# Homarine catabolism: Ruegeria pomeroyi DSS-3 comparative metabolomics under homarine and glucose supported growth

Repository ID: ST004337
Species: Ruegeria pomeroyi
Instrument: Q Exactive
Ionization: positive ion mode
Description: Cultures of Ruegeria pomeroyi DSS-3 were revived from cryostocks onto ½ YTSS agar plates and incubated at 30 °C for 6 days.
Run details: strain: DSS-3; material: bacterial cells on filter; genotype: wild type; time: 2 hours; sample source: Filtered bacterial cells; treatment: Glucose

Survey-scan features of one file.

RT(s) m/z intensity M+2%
473 146.0815 2.7e4 -
473 199.1694 2.2e4 -
474 278.2113 1.7e4 -
474 205.0973 1.4e5 -
474 295.0583 2.9e4 -
474 109.0764 2.2e4 -
474 276.1079 1.9e4 -
474 124.0759 1.8e4 -
475 191.0895 1.9e5 -
475 337.9831 5.0e4 -
475 112.0761 2.8e4 -
475 133.0721 2.2e4 -
475 162.1107 1.9e4 -
475 340.3483 1.8e4 -
475 126.0915 1.7e4 -
475 224.1645 1.6e4 -
476 188.0707 1.3e5 -
476 269.0880 5.4e4 -
476 120.0657 2.6e4 -
476 342.2024 2.2e4 -
476 152.0567 2.2e4 -
476 400.2440 2.1e4 -
476 121.0400 1.6e4 -
477 137.0459 1.7e5 -
477 284.1968 3.9e4 -
477 141.0339 3.7e4 -
477 439.8912 2.5e4 -
478 335.9852 4.7e4 -
479 209.1191 1.9e4 -
480 142.0798 3.0e4 -
480 148.0969 2.2e4 -
480 180.1019 1.8e4 -
482 178.0723 4.0e4 -
482 166.0499 3.8e4 -
482 158.0813 2.6e4 -
482 184.0718 2.5e4 -
483 199.1271 2.4e4 -
484 153.0738 3.4e4 -
484 612.6968 2.6e4 -
484 186.1126 2.1e4 -
